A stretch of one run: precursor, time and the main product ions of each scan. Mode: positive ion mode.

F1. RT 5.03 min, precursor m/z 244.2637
                 mz  Relative intensity
=======================================
            85.0974                   8
           109.0643                  10
           125.0290                   8
           136.0727                   6
           137.1043                  17
           143.9929                   8
           149.1311                   8
           169.1595                  14
           178.9999                   7
           179.1010                   9
           184.1188                   7
           187.1062                   6
           189.1239                   6
           199.0914                   3
           205.1310                  11
           205.2022                   6
           211.0759                  12
           211.1105                   7
           227.0984                  15
           244.2632                 100

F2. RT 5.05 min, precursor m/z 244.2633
                 mz  Relative intensity
=======================================
           139.9473                   3
           140.1402                  24
           151.0748                  24
           185.0724                  22
           186.0012                  39
           197.0128                  36
           199.0719                  29
           209.0591                  27
           209.1137                  26
           209.1539                  31
           229.1734                   7
           231.9505                  32
           244.2639                 100

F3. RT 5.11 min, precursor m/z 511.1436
                 mz  Relative intensity
=======================================
            80.9514                  38
           123.0586                  37
           203.1089                  29
           205.9464                  34
           210.0837                  26
           213.1318                  38
           269.0698                  32
           275.3409                  46
           283.0774                  27
           311.0043                  38
           337.0947                  23
           389.1855                  31
           424.7869                  37
           426.1196                  52
           451.0008                  26
           453.1480                  30
           453.1915                 100
           454.1964                  36
           455.1982                  30
           460.0169                  25
           464.2521                  27
           482.9672                  27

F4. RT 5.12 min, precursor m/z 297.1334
                 mz  Relative intensity
=======================================
           113.9641                  29
           120.8872                  32
           131.0007                  31
           133.0638                 100
           133.0910                  33
           135.0776                  34
           181.0995                  20
           182.0935                  25
           236.1631                  18
           237.0040                  30
           243.1057                  27
           244.0800                  31
           251.0174                  27
           251.0961                  32
           257.2479                  17
           258.0137                  21
           260.0038                  14
           274.0494                  17
           275.1629                  28
           279.9155                  20
           281.1775                  24
           284.0986                  35

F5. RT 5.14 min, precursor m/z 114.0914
                 mz  Relative intensity
=======================================
           106.6119                  29
           114.0918                 100

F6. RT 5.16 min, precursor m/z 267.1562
                 mz  Relative intensity
=======================================
            99.0492                  33
           123.1181                  32
           186.8427                  26
           187.9830                  29
           191.1059                  26
           197.1133                  17
           210.0721                  17
           245.9687                  29
           249.1466                  31
           250.0449                  30
           267.1578                 100

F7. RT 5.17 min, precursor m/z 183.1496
                 mz  Relative intensity
=======================================
            95.0852                  44
            97.9660                 100
           105.0320                  46
           113.9725                  42
           124.0817                  39
           125.9957                  33
           131.9763                  50
           137.1324                  39
           141.9616                  61
           144.0050                  31
           144.9824                  34
           152.0808                  61
           156.1371                  50
           156.1654                  53
           159.9689                  52
           161.9797                  47
           163.0771                  72
           183.1495                  83

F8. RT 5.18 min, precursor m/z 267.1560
                 mz  Relative intensity
=======================================
           113.0617                  10
           113.1357                  20
           113.9704                   2
           115.0724                  15
           123.0828                  14
           139.1113                  15
           149.1434                   4
           149.8970                   3
           164.0076                   2
           185.0454                  17
           209.1195                   8
           213.1085                  10
           249.1608                  18
           250.1204                  11
           267.1585                 100

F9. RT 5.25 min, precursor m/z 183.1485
                 mz  Relative intensity
=======================================
            97.0648                  33
            97.9682                  33
            99.0808                  29
           112.0766                  27
           113.9597                  33
           124.9290                  19
           125.0046                  24
           125.0335                  30
           125.0624                  28
           140.9698                  36
           141.9629                  57
           143.9900                  32
           148.9612                  19
           156.1341                  24
           157.1406                  18
           159.9703                  49
           165.0887                  23
           165.1091                  11
           180.0147                  38
           183.1454                 100

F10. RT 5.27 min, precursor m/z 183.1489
                 mz  Relative intensity
=======================================
            84.9581                  45
            85.0626                  43
            97.9738                  41
           105.0310                  26
           106.1095                  48
           113.9724                  62
           125.0284                  54
           125.0757                  35
           143.9953                  32
           156.1378                  76
           158.9325                  20
           159.9699                  68
           165.0913                  36
           167.0820                  31
           176.9816                  24
           177.9801                  34
           183.1511                 100

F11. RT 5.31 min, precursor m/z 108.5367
                 mz  Relative intensity
=======================================
            98.2495                   9
            98.4506                  48
            98.5122                 100

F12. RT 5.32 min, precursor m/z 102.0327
                 mz  Relative intensity
=======================================
            79.0223                  42
            88.0218                  46
            97.0273                 100
           102.0292                  36

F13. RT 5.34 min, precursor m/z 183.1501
                 mz  Relative intensity
=======================================
           103.9843                  28
           121.0488                  29
           137.1310                  36
           139.0503                  21
           143.9953                  38
           156.0957                  33
           156.1369                 100
           159.9694                  50
           161.0952                   8
           163.8929                  19
           164.0966                  34
           180.0174                  27
           183.1480                  76

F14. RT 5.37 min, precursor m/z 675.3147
                 mz  Relative intensity
=======================================
           119.0846                  19
           135.0797                  13
           151.0283                   9
           236.9608                  14
           261.1266                   7
           333.7629                  13
           365.1315                  13
           388.3345                   8
           391.1446                   9
           415.2173                  15
           432.2516                   7
           437.1931                 100
           438.1969                  22
           438.2613                  10
           439.2016                  17
           440.2404                  13
           454.1680                   9
           455.1981                   8
           489.1509                   7
           490.1275                  11
           529.1246                  10
           589.0647                   9

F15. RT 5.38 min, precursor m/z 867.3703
                 mz  Relative intensity
=======================================
           284.0144                  10
           297.1795                   7
           314.7489                   6
           411.1591                   7
           413.0397                   5
           415.1717                   7
           415.2244                   5
           437.1933                   9
           452.7836                   7
           452.9529                   9
           453.1681                 100
           454.1679                  18
           455.1669                  16
           456.1845                   6
           456.2675                   7
           457.1215                   6
           457.8784                   6
           701.4230                   6
           715.6258                   6
           727.9205                   9
           775.0717                   7
           785.7291                   5

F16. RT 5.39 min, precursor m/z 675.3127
                 mz  Relative intensity
=======================================
           223.1848                  10
           251.0611                  14
           261.1073                  15
           285.0808                  19
           301.1269                  12
           303.1207                  12
           321.9065                  15
           335.0607                  13
           342.0545                  18
           351.2076                  14
           415.2001                  11
           437.1924                 100
           437.2673                  14
           438.1947                  49
           438.2654                  13
           455.1853                  17
           459.2832                  10
           497.4739                  15
           507.2454                  14
           530.1265                  10
           575.1838                  17
           643.2445                  10

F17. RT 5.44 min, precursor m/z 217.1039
                 mz  Relative intensity
=======================================
            90.9742                  29
            97.1040                  28
           105.0310                  36
           172.0757                  29
           174.9510                  28
           175.1299                  37
           195.0282                  28
           199.0915                  33
           211.9636                  33
           217.1067                 100

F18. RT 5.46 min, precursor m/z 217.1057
                 mz  Relative intensity
=======================================
            95.0870                  34
           106.0399                  39
           116.0019                  39
           135.9684                  34
           155.0691                  38
           175.9912                  33
           183.0979                  16
           194.9727                  40
           217.1028                 100

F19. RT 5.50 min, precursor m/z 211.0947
                 mz  Relative intensity
=======================================
            82.0281                  54
            87.0413                  42
            99.0452                  52
           127.0734                  15
           127.1093                  54
           133.9752                  55
           135.9637                  51
           147.1084                  11
           149.0590                 100
           175.0982                  50
           177.1085                  56
           193.0454                  56
           195.1086                  50
           207.0459                  26
           211.0961                  37

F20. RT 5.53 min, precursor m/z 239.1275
                 mz  Relative intensity
=======================================
           163.0799                 100
           180.0201                  48
           205.1254                  25
           206.1916                  51

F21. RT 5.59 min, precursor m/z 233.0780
                 mz  Relative intensity
=======================================
            98.0605                  19
           149.9359                  13
           153.0901                  15
           163.9236                  25
           165.0403                  18
           172.9767                  11
           178.9681                  17
           209.0361                  12
           217.1059                  14
           217.1293                  20
           230.7713                  11
           233.0793                 100

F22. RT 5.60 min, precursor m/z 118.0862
                 mz  Relative intensity
=======================================
            94.7772                   9
           118.0876                 100

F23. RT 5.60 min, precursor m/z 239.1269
                 mz  Relative intensity
=======================================
           105.0310                  60
           163.0754                 100
           194.0994                  40
           207.9711                  52
           218.1852                  41
           239.1264                  34

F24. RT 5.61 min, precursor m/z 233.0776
                 mz  Relative intensity
=======================================
           107.0804                  14
           133.0679                  19
           135.0058                  17
           151.0162                   9
           160.0699                  11
           164.0228                  19
           187.1009                  14
           189.1487                  17
           194.0855                  14
           208.0427                   7
           210.0173                  10
           214.1283                  14
           214.9174                  12
           217.1088                  15
           221.1108                  18
           233.0779                 100

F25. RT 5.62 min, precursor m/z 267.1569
                 mz  Relative intensity
=======================================
            96.0861                  33
           111.0771                  13
           133.1046                  27
           184.0029                  29
           208.0714                  44
           225.1494                  25
           228.9959                  48
           251.1967                  38
           267.1547                 100

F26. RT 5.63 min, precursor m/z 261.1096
                 mz  Relative intensity
=======================================
            99.0433                  34
           119.0915                  49
           127.1139                  31
           134.9989                  23
           139.0714                  31
           153.0901                  23
           173.1309                  42
           189.0448                  34
           208.1345                  29
           218.9346                  53
           226.1528                  37
           258.9915                   4
           261.1120                 100

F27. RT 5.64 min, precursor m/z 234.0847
                 mz  Relative intensity
=======================================
            83.0849                  49
           100.8759                  36
           144.9799                  51
           147.0482                  74
           161.0625                 100
           188.1220                  38
           191.1691                  19
           194.8618                  45
           210.1211                  59
           217.1205                  48
           217.1615                  53
           217.2113                  64
           231.8749                  17
           232.2110                  22

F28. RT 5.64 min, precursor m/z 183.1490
                 mz  Relative intensity
=======================================
            97.9686                  46
           100.9318                  47
           108.0887                  37
           113.9682                  61
           123.0938                  54
           125.9811                  47
           141.9590                  54
           148.9492                  34
           152.9376                  34
           159.9696                 100
           161.0145                  35
           165.0862                  45
           165.1756                  22
           177.9854                  30
           178.8564                  36
           183.1470                  43

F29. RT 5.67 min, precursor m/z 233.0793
                 mz  Relative intensity
=======================================
            83.0232                  12
            99.0512                  39
           125.0290                  22
           155.0691                  29
           190.9629                  32
           202.9813                   9
           215.0660                  22
           216.0584                  31
           217.2376                  12
           224.8631                  31
           233.0793                 100

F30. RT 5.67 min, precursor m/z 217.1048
                 mz  Relative intensity
=======================================
            87.0470                  66
            91.0558                  51
           125.0935                  41
           189.1131                  32
           193.0372                  53
           217.1040                 100

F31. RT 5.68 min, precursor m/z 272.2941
                 mz  Relative intensity
=======================================
            82.9436                  16
           100.0747                  18
           117.0857                  17
           154.8315                  14
           182.0530                  16
           183.0092                  23
           187.9856                  23
           210.9171                   4
           217.1907                  31
           232.9355                  15
           233.0782                  18
           252.0796                  19
           253.0749                  22
           258.9435                   6
           270.3265                  16
           272.2950                 100

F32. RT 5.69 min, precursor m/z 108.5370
                 mz  Relative intensity
=======================================
            88.0216                  69
            97.0120                  63
            97.5119                  52
            98.5139                 100
            98.5275                  67

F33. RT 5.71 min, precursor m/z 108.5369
                 mz  Relative intensity
=======================================
            87.0043                  56
            98.5123                 100

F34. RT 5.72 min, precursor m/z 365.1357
                 mz  Relative intensity
=======================================
           117.8679                  16
           140.1425                  58
           169.9803                  46
           182.0933                  56
           194.9061                  48
           195.2477                  38
           219.9978                   9
           239.1203                  43
           253.9359                  37
           267.0646                  31
           271.9503                  20
           288.1099                  40
           291.0327                  75
           292.8534                  29
           301.1753                  32
           336.1681                   9
           346.0593                  46
           346.9067                  42
           347.1808                  11
           347.3105                  32
           357.0551                  47
           365.1374                 100

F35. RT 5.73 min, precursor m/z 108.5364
                 mz  Relative intensity
=======================================
            81.9596                  71
            87.0052                  82
            88.0233                 100
            90.9476                  64
            95.0075                  83
            96.0100                  94
           107.0226                  96

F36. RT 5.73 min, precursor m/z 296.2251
                 mz  Relative intensity
=======================================
           107.0494                 100
           125.0356                  26
           167.0726                  58
           167.0947                  26
           183.1031                  50
           195.1446                  59
           204.0588                  11
           209.0818                  34
           219.1667                  31
           223.1460                  54
           226.9515                  35
           239.2368                  32
           241.8978                  41
           250.1860                  35
           251.0011                  52
           257.2473                  35
           262.8350                  32
           278.9511                  54

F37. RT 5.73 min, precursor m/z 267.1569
                 mz  Relative intensity
=======================================
            99.0432                  39
           113.1355                  34
           136.1237                  33
           147.9147                  35
           175.1113                  32
           205.1166                  29
           210.0660                  53
           222.1493                  32
           225.0149                  34
           248.9454                  32
           249.1431                  37
           251.2121                  40
           267.1541                 100

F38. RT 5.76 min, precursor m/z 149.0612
                 mz  Relative intensity
=======================================
           148.0284                  23
           148.9780                  33
           149.0599                 100
           149.1091                  40

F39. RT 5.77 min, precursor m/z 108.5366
                 mz  Relative intensity
=======================================
            89.5032                  16
            97.5140                  16
            98.5118                 100
            99.0117                  19

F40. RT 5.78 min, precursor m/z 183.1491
                 mz  Relative intensity
=======================================
            93.0682                  36
            97.9680                 100
           113.9651                 100
           125.0625                  43
           142.1312                  13
           149.0827                  59
           156.1372                  60
           159.8437                  19
           159.9707                  58
           161.9696                  59
           177.9802                  55

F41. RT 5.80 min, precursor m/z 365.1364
                 mz  Relative intensity
=======================================
           165.9584                  45
           223.0959                  27
           228.0282                  41
           239.0188                  47
           253.1414                  36
           264.9506                  37
           267.0581                  30
           271.1673                  35
           307.1108                  37
           314.1463                  65
           316.0413                  23
           325.0317                  27
           327.1677                  35
           331.0157                  39
           343.0040                  42
           347.3216                  59
           365.1330                 100

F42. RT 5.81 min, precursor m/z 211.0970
                 mz  Relative intensity
=======================================
            92.1155                  14
            98.9780                  53
           105.0341                  57
           119.0883                  66
           124.9046                  54
           149.0572                 100
           155.1013                  46
           159.0128                  45
           171.0342                  40
           175.0431                  50
           182.1094                  42
           188.9682                  41
           194.1547                  47
           195.1255                  34

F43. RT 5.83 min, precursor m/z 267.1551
                 mz  Relative intensity
=======================================
            84.9544                  36
           132.9876                  44
           149.0631                  41
           153.0974                  41
           171.1043                  27
           181.0832                  28
           192.1157                  31
           203.1427                  41
           205.9632                  21
           227.0565                  65
           228.9145                  21
           233.1692                  30
           242.8884                  12
           250.1799                  38
           251.1966                  27
           265.1382                  35
           267.1570                 100

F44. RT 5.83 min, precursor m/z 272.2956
                 mz  Relative intensity
=======================================
           135.0035                  32
           158.1890                  26
           171.1355                  35
           217.0794                  27
           230.1886                  36
           250.9509                  26
           272.2939                 100

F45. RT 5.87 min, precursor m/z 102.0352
                 mz  Relative intensity
=======================================
            79.0169                  47
            84.9636                  60
            85.9394                  38
            88.0233                 100
            90.9287                  19
            91.0254                  47
            97.0279                  66
           100.0329                  52

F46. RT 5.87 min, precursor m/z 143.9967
                 mz  Relative intensity
=======================================
            84.9587                  78
            88.0226                  71
           100.0329                 100
           102.0332                  77
           111.0427                  91
           121.9779                  39
           143.9976                  43

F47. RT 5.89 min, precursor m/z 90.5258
                 mz  Relative intensity
=======================================
            79.0146                  87
            80.2624                  21
            88.0215                 100
            88.5259                  46
            88.6905                  16

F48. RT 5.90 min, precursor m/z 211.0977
                 mz  Relative intensity
=======================================
            80.9478                  42
           107.0371                  44
           133.1022                  44
           149.0602                 100
           153.0900                  45
           175.1008                  38
           195.0059                  48
           195.1198                  37

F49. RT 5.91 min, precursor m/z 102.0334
                 mz  Relative intensity
=======================================
            79.0179                  42
            88.0238                 100
            97.0315                  41
            99.9276                   8
           100.0349                  58

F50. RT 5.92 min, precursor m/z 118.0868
                 mz  Relative intensity
=======================================
           117.9779                  39
           118.0319                  59
           118.0858                 100

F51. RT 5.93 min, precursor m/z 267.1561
                 mz  Relative intensity
=======================================
           133.0678                  73
           153.1268                  33
           214.8764                  36
           215.1038                  41
           227.0834                  39
           236.1200                  42
           243.0092                  46
           249.9975                  49
           267.1551                 100

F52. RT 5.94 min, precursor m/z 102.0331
                 mz  Relative intensity
=======================================
            79.0169                  57
            86.0426                  13
            88.0238                 100
            97.0266                  48

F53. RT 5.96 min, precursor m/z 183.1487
                 mz  Relative intensity
=======================================
            97.9689                  65
            97.9836                  34
           110.1215                  36
           125.0629                  64
           131.9784                  40
           141.9533                  92
           142.9641                  50
           148.9881                  45
           153.0703                  46
           156.1378                  93
           157.1505                  48
           159.9691                 100
           161.9668                  38
           162.0174                  70
           162.0630                  33
           165.0018                  45
           165.0912                  30
           167.1093                  41
           177.9641                  46
           177.9853                  39
           178.9945                  13
           179.9747                  24

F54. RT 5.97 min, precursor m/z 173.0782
                 mz  Relative intensity
=======================================
            93.0739                  41
           119.0882                  45
           127.1115                  74
           131.0323                  66
           131.9259                  40
           140.0365                  69
           148.9830                  62
           149.9375                  44
           151.9385                  33
           153.9570                  54
           155.1061                  34
           167.9541                  50
           173.0772                 100

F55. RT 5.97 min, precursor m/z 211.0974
                 mz  Relative intensity
=======================================
            82.0263                  44
            97.9895                  38
            99.0392                  29
           105.0338                 100
           145.0540                  48
           149.0558                  29
           158.0615                  53
           165.0605                  40
           168.0985                  29
           175.0903                  45
           176.9894                  43
           193.0868                  30

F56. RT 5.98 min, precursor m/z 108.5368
                 mz  Relative intensity
=======================================
            77.9971                  70
            86.0067                  76
            87.0030                  70
            90.9478                  68
            97.0140                  71
            98.0152                 100
           100.0032                  32

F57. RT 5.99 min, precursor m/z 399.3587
                 mz  Relative intensity
=======================================
           153.0581                  26
           230.1406                  50
           261.0175                  37
           261.1107                  55
           292.7583                  39
           296.2958                  65
           297.3015                 100
           298.1161                  21
           339.1088                  70
           347.2217                  25
           358.1492                 100
           372.8724                  34
           375.0484                  46
           379.3031                  29
           397.0925                  24

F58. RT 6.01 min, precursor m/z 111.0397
                 mz  Relative intensity
=======================================
            87.0062                  27
            88.0231                 100
            97.0288                  31
            99.0160                  55
            99.9317                  18
           105.0148                  27
           108.0206                  18

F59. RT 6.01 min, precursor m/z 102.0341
                 mz  Relative intensity
=======================================
            79.0206                  73
            88.0207                 100
            91.0274                  48
            97.0277                  40

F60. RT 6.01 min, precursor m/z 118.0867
                 mz  Relative intensity
=======================================
           107.3295                  16
           107.5170                  20
           118.0878                 100

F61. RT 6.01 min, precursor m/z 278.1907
                 mz  Relative intensity
=======================================
            90.9743                  28
           101.0597                  10
           111.9694                  30
           117.0708                  23
           125.0581                  32
           164.0535                  26
           165.0532                  37
           178.1129                  49
           192.0994                  29
           203.0933                  41
           217.0914                  39
           219.9980                  33
           234.1389                  33
           237.0070                  40
           253.9836                  41
           260.9278                  29
           278.1867                 100

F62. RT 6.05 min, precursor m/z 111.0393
                 mz  Relative intensity
=======================================
            87.0043                  88
            88.0215                 100
            96.0061                  83
            99.0096                  96
           106.0316                  96

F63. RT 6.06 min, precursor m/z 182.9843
                 mz  Relative intensity
=======================================
            85.0626                  97
            97.9698                  19
           100.0489                  92
           113.9639                  65
           114.9572                  35
           131.9762                  81
           141.9592                  98
           155.1087                  76
           156.1404                 100
           159.9667                  90
           177.9720                  89
           181.0056                  87

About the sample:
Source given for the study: Homo sapiens
Instrument: maXis
Preparation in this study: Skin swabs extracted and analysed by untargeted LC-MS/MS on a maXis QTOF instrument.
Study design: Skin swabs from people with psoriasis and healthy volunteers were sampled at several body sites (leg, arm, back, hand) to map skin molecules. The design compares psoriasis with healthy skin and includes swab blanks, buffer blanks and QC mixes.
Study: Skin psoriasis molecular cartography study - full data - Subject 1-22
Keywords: Skin, Psoriasis
